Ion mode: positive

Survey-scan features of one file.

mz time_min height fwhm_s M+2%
514.126 1.37 8.1e0 4 -
448.986 1.37 5.1e0 4 -
127.041 1.38 1.4e1 5 -
141.025 1.40 1.5e1 4 -
175.034 1.40 1.1e1 6 -
130.979 1.40 1.0e1 4 -
102.095 1.41 2.1e1 15 -
269.978 1.41 2.0e1 4 -
129.020 1.41 1.1e1 5 -
104.057 1.42 3.0e1 5 -
277.040 1.42 2.4e1 6 -
424.004 1.42 5.1e0 4 -
322.095 1.43 2.9e1 4 -
118.087 1.43 5.1e0 6 -
104.111 1.44 2.2e1 4 -
102.056 1.44 6.8e0 3 -
101.030 1.44 5.1e0 4 -
603.101 1.44 4.1e0 4 -
277.033 1.45 2.3e1 6 -
243.997 1.45 1.5e1 4 -
134.048 1.45 1.1e1 3 -
673.190 1.46 3.8e1 3 -
187.029 1.46 3.5e1 3 -
123.011 1.46 3.3e1 5 -
329.944 1.46 1.5e1 3 -
175.028 1.47 2.4e1 4 -
440.985 1.48 3.4e1 3 -
147.032 1.48 3.3e1 2 -
189.131 1.48 1.9e1 3 -
589.088 1.48 1.7e1 4 -
682.931 1.48 1.2e1 3 -
147.081 1.48 1.2e1 2 -
111.014 1.49 4.3e1 4 -
215.024 1.49 3.0e1 2 -
106.056 1.49 5.1e0 7 -
201.963 1.50 2.7e1 4 -
291.964 1.50 2.4e1 5 -
175.111 1.50 1.0e1 4 -
145.055 1.51 8.3e0 11 -
113.969 1.52 3.0e1 16 -
188.099 1.52 1.7e1 3 -
115.966 1.52 5.1e0 4 -
127.038 1.54 1.1e1 4 -
114.973 1.54 7.1e0 7 -
147.081 1.55 8.9e0 3 -
158.968 1.56 2.7e1 4 -
117.935 1.57 5.1e0 4 -
205.959 1.59 5.1e0 4 -
241.160 1.59 5.1e0 7 -
231.983 1.60 4.1e0 3 -
228.974 1.61 2.8e1 4 -
129.026 1.61 1.7e1 4 -
152.066 1.61 7.1e0 4 -
211.971 1.62 2.9e1 5 -
643.190 1.62 2.6e1 5 -
157.021 1.62 8.1e0 5 -
117.019 1.62 5.1e0 4 -
348.084 1.64 1.1e1 3 -
155.005 1.66 2.1e1 7 -
128.957 1.67 1.8e1 11 -
121.068 1.68 1.4e1 4 -
385.096 1.68 1.1e1 6 -
183.085 1.68 6.1e0 3 -
130.973 1.69 2.0e1 7 -
102.092 1.69 1.3e1 3 -
127.038 1.70 1.7e1 5 -
104.111 1.70 1.0e1 6 -
514.129 1.71 2.6e1 5 -
385.103 1.72 1.0e1 4 -
130.054 1.73 3.4e1 4 -
696.090 1.73 9.1e0 7 -
114.984 1.73 6.1e0 3 -
142.963 1.73 6.1e0 6 -
223.067 1.74 1.0e1 3 -
143.965 1.76 1.6e1 11 -
185.958 1.77 1.2e1 5 -
104.114 1.78 7.1e0 7 -
130.055 1.79 2.7e1 2 -
155.004 1.84 2.2e1 8 -
114.053 1.84 9.1e0 4 -
102.097 1.84 2.5e1 11 -
114.976 1.84 7.5e0 3 -
184.998 1.86 5.1e0 7 -
276.003 1.87 7.1e0 4 -
166.065 1.88 4.2e1 3 -
189.963 1.88 2.2e1 4 -
275.009 1.88 1.1e1 3 -
213.127 1.88 7.1e0 3 -
487.107 1.88 5.9e0 4 -
199.943 1.88 5.1e0 5 -
269.160 1.89 3.4e1 5 -
219.136 1.89 2.5e1 2 -
667.095 1.89 1.8e1 4 -
231.047 1.89 1.0e1 3 -
396.041 1.89 6.1e0 5 -
298.577 1.89 3.4e1 5 -
185.991 1.89 1.1e1 6 -
241.161 1.90 2.9e1 3 -
328.162 1.90 1.2e1 3 -
115.968 1.90 7.1e0 7 -
188.064 1.93 1.3e1 3 -
184.998 1.93 5.1e0 7 -
128.960 1.94 1.9e1 4 -
111.026 1.94 8.9e0 6 -
506.191 1.95 5.1e0 5 -
285.888 1.95 4.1e0 4 -
117.951 1.95 7.1e0 3 -
201.017 1.97 8.9e0 6 -
130.974 1.98 1.7e1 9 -
241.167 2.00 2.5e1 7 -
219.137 2.00 2.4e1 3 -
145.942 2.00 8.7e0 5 -
156.977 2.00 5.1e0 5 -
233.152 2.03 2.6e1 2 -
128.955 2.03 1.8e1 6 -
288.201 2.03 1.0e1 3 -
115.967 2.03 8.1e0 8 -
186.081 2.05 1.0e1 4 -
145.973 2.07 5.1e0 4 -
100.511 2.09 5.1e0 2 -
111.974 2.10 8.1e0 3 -
307.094 2.11 1.7e1 4 -
186.963 2.11 1.5e1 3 -
111.023 2.11 9.1e0 7 -
130.970 2.12 1.8e1 9 -
182.997 2.12 7.0e0 5 -
334.166 2.13 4.2e1 3 -
102.095 2.15 2.2e1 12 -
484.107 2.15 5.1e0 6 -
140.999 2.16 4.1e0 4 -
130.053 2.17 6.1e0 6 -
187.953 2.17 5.1e0 3 -
155.006 2.18 2.6e1 7 -
143.962 2.21 1.3e1 5 -
182.993 2.21 9.1e0 6 -
142.964 2.22 8.1e0 3 -
145.928 2.22 1.1e1 4 -
130.973 2.23 2.4e1 9 -
268.110 2.23 1.2e1 4 -
574.124 2.23 7.1e0 4 -
179.078 2.26 9.1e0 4 -
159.976 2.26 9.1e0 3 -
275.908 2.27 4.1e0 4 -
102.091 2.30 1.7e1 3 -
538.134 2.31 1.5e1 3 -
107.075 2.31 8.1e0 5 -
143.961 2.31 8.1e0 5 -
182.084 2.31 5.1e0 4 -
189.131 2.32 2.1e1 3 -
111.022 2.32 1.3e1 6 -
102.094 2.33 2.0e1 12 -
128.959 2.33 2.6e1 3 -
159.975 2.33 6.1e0 3 -
201.019 2.34 8.1e0 5 -
130.008 2.34 5.1e0 8 -
193.936 2.36 8.1e0 3 -
145.937 2.37 1.3e1 3 -
307.090 2.38 7.1e0 4 -
114.973 2.39 9.1e0 4 -
142.961 2.40 7.2e0 5 -
169.986 2.40 6.1e0 3 -
186.960 2.41 1.7e1 3 -
115.964 2.42 9.1e0 4 -
121.123 2.44 5.1e0 4 -
100.507 2.45 6.1e0 7 -
118.094 2.46 4.1e0 5 -
155.009 2.49 2.3e1 6 -
111.024 2.49 1.5e1 10 -
186.967 2.50 2.0e1 5 -
116.079 2.52 1.0e1 4 -
130.050 2.53 5.1e0 6 -
143.963 2.54 9.6e0 7 -
121.091 2.55 3.6e1 3 -
114.971 2.55 8.1e0 3 -
102.094 2.56 1.6e1 3 -
201.009 2.57 1.1e1 5 -
169.982 2.58 7.1e0 6 -
135.953 2.58 4.1e0 6 -
104.111 2.60 5.1e0 4 -
128.957 2.62 3.0e1 17 -
221.093 2.62 8.1e0 5 -
202.958 2.62 4.1e0 4 -
130.972 2.64 2.9e1 23 -
111.021 2.65 1.5e1 4 -
422.185 2.65 1.2e1 3 -
110.024 2.65 5.1e0 5 -
370.014 2.66 3.4e1 5 -
382.177 2.66 1.4e1 3 -
112.021 2.66 5.1e0 4 -
281.156 2.67 3.7e1 4 -
117.968 2.67 4.1e0 5 -
155.004 2.70 2.8e1 3 -
115.970 2.70 9.1e0 3 -
202.114 2.71 2.1e1 4 -
308.102 2.71 3.3e1 2 -
102.099 2.71 2.2e1 6 -
111.993 2.71 8.1e0 4 -
116.074 2.72 6.1e0 4 -
112.975 2.73 8.3e0 6 -
201.128 2.74 7.1e0 2 -
102.095 2.76 2.5e1 14 -
112.024 2.77 8.1e0 5 -
139.024 2.77 5.1e0 5 -
307.086 2.77 5.1e0 3 -
404.158 2.77 4.4e1 4 -
110.024 2.77 7.1e0 8 -
155.006 2.78 3.2e1 3 -
100.512 2.78 6.1e0 2 -
143.964 2.82 7.1e0 4 -
145.967 2.82 6.8e0 4 -
112.017 2.82 7.1e0 10 -
130.973 2.84 2.6e1 9 -
233.155 2.85 3.6e1 3 -
155.010 2.85 2.6e1 9 -
186.965 2.85 2.2e1 13 -
185.990 2.85 1.3e1 6 -
203.149 2.86 4.4e1 3 -
111.025 2.87 1.8e1 4 -
143.972 2.87 8.1e0 4 -
130.970 2.88 2.5e1 4 -
139.967 2.88 6.1e0 10 -
201.015 2.90 1.4e1 7 -
158.007 2.91 1.3e1 5 -
476.190 2.93 1.6e1 2 -
343.231 2.93 8.1e0 5 -
128.955 2.93 2.6e1 5 -
135.107 2.93 1.5e1 3 -
143.966 2.94 6.5e0 5 -
185.986 2.95 1.1e1 5 -
157.086 2.95 4.4e0 5 -
111.023 2.96 2.1e1 8 -
112.019 2.96 8.0e0 5 -
112.979 2.97 5.1e0 3 -
142.966 2.99 8.1e0 5 -
100.515 3.01 9.1e0 7 -
112.964 3.02 1.1e1 3 -
130.973 3.04 2.9e1 11 -
114.972 3.04 1.2e1 4 -
149.957 3.04 7.1e0 3 -
128.957 3.04 3.2e1 18 -
137.966 3.04 4.1e0 3 -
153.949 3.05 5.1e0 4 -
155.009 3.07 3.0e1 8 -
111.026 3.09 2.1e1 6 -
107.076 3.09 8.1e0 10 -
229.163 3.10 3.5e1 4 -
102.097 3.11 2.3e1 7 -
115.968 3.11 1.2e1 7 -
114.979 3.14 9.6e0 4 -
169.977 3.14 5.1e0 5 -
130.007 3.15 5.1e0 4 -
209.097 3.19 1.1e1 4 -
192.072 3.20 1.3e1 3 -
130.064 3.20 1.2e1 4 -
107.071 3.20 6.1e0 3 -
102.098 3.21 2.7e1 9 -
169.983 3.21 1.0e1 3 -
100.513 3.21 8.1e0 5 -
307.179 3.23 2.9e1 5 -
100.509 3.23 6.1e0 4 -
307.186 3.24 2.9e1 4 -
115.964 3.25 1.0e1 3 -
599.164 3.25 5.1e0 6 -
237.129 3.26 2.1e1 3 -
102.094 3.26 2.1e1 8 -
112.020 3.26 1.1e1 17 -
110.022 3.27 1.1e1 3 -
190.090 3.27 8.1e0 3 -
130.973 3.29 3.2e1 45 -
139.968 3.30 7.1e0 9 -
114.981 3.32 7.1e0 3 -
143.961 3.32 5.6e0 5 -
261.142 3.33 9.1e0 3 -
275.900 3.34 5.1e0 4 -
100.510 3.36 8.1e0 4 -
145.974 3.37 8.1e0 7 -
102.018 3.37 5.1e0 4 -
111.022 3.37 2.4e1 18 -
158.006 3.37 9.1e0 3 -
115.968 3.39 1.3e1 8 -
110.027 3.39 9.1e0 3 -
743.230 3.39 6.1e0 3 -
149.949 3.40 8.1e0 4 -
185.993 3.42 1.7e1 10 -
147.049 3.42 3.1e1 4 -
128.033 3.42 8.1e0 3 -
258.897 3.44 4.1e0 4 -
121.123 3.44 4.1e0 7 -
130.016 3.44 4.1e0 8 -
161.060 3.44 4.1e0 2 -
155.008 3.45 3.0e1 5 -
128.955 3.45 3.0e1 8 -
787.231 3.45 1.4e1 3 -
186.963 3.46 2.1e1 5 -
110.022 3.46 9.0e0 4 -
102.096 3.48 2.5e1 16 -
611.176 3.50 2.8e1 5 -
143.960 3.50 9.1e0 3 -
142.979 3.51 6.1e0 5 -
457.127 3.53 1.7e1 3 -
117.940 3.53 4.1e0 5 -
112.963 3.55 9.1e0 4 -
114.971 3.55 9.1e0 3 -
378.086 3.55 6.1e0 3 -
110.021 3.56 1.2e1 3 -
107.070 3.56 4.1e0 6 -
142.965 3.58 9.6e0 9 -
149.958 3.58 6.1e0 8 -
169.983 3.59 6.1e0 4 -
579.140 3.60 3.6e1 4 -
635.086 3.60 1.7e1 4 -
111.977 3.60 7.6e0 4 -
112.018 3.61 9.1e0 5 -
149.035 3.63 8.1e0 3 -
439.205 3.63 5.5e0 3 -
114.972 3.66 8.8e0 5 -
111.023 3.68 2.2e1 20 -
293.117 3.68 1.4e1 3 -
145.932 3.68 9.1e0 4 -
147.047 3.70 1.6e1 3 -
155.006 3.70 3.4e1 5 -
112.964 3.70 9.6e0 6 -
112.957 3.71 6.1e0 4 -
383.164 3.72 4.1e0 3 -
186.965 3.73 3.1e1 9 -
102.098 3.73 2.2e1 6 -
111.969 3.73 5.1e0 4 -
137.986 3.75 4.1e0 3 -
128.958 3.75 3.7e1 35 -
130.969 3.75 2.3e1 5 -
112.019 3.75 1.3e1 4 -
201.026 3.76 1.2e1 3 -
112.975 3.77 6.1e0 3 -
544.046 3.78 4.1e0 5 -
1184.295 3.79 1.0e1 3 -
585.166 3.80 4.3e1 3 -
338.557 3.80 2.7e1 6 -
619.113 3.80 1.8e1 4 -
675.103 3.80 1.6e1 5 -
433.139 3.80 7.1e0 5 -
677.088 3.80 6.1e0 4 -
673.104 3.80 4.1e0 3 -
604.144 3.81 1.5e1 4 -
598.124 3.81 1.1e1 4 -
647.148 3.81 7.1e0 3 -
128.956 3.88 2.3e1 3 -
111.993 3.88 1.0e1 6 -
618.093 3.89 1.8e1 3 -
169.051 3.90 1.2e1 4 -
310.049 3.90 8.1e0 4 -
130.010 3.90 6.1e0 5 -
1228.253 3.91 8.1e0 2 -
666.084 3.92 2.7e1 3 -
112.020 3.92 1.0e1 15 -
662.080 3.92 9.1e0 3 -
114.971 3.92 7.1e0 7 -
609.153 3.92 3.3e1 3 -
669.086 3.92 1.2e1 3 -
100.511 3.94 8.1e0 7 -
515.143 3.95 2.8e1 5 -
142.965 3.96 6.1e0 3 -
141.002 3.96 4.1e0 3 -
102.095 3.97 2.2e1 12 -
757.224 3.97 1.8e1 5 -
159.975 3.97 4.1e0 6 -
169.987 3.98 6.8e0 6 -
130.972 3.99 3.4e1 9 -
155.007 3.99 2.9e1 15 -
102.097 3.99 2.1e1 9 -
175.153 3.99 1.8e1 4 -
158.013 3.99 1.5e1 4 -
115.968 4.01 1.2e1 4 -
110.023 4.02 1.0e1 2 -
102.019 4.02 7.1e0 3 -
117.938 4.03 6.1e0 3 -
155.005 4.03 2.9e1 15 -
619.085 4.05 4.4e1 3 -
158.011 4.07 9.1e0 5 -
436.038 4.08 2.7e1 3 -
958.134 4.08 2.3e1 3 -
1297.234 4.08 1.9e1 2 -
727.224 4.08 3.6e1 3 -
361.057 4.08 1.5e1 2 -
340.904 4.08 1.4e1 2 -
840.102 4.10 9.1e0 4 -
128.956 4.11 2.6e1 4 -
110.021 4.11 1.3e1 6 -
186.964 4.12 1.8e1 3 -
128.959 4.13 3.0e1 6 -
139.967 4.14 9.1e0 4 -
114.973 4.14 7.1e0 4 -
330.559 4.15 3.4e1 3 -
592.126 4.15 2.8e1 3 -
593.134 4.15 1.9e1 6 -
130.975 4.15 1.8e1 11 -
201.010 4.15 1.0e1 4 -
1693.471 4.15 7.1e0 3 -
664.081 4.16 4.0e1 4 -
581.174 4.18 1.3e1 4 -
128.957 4.19 2.8e1 8 -
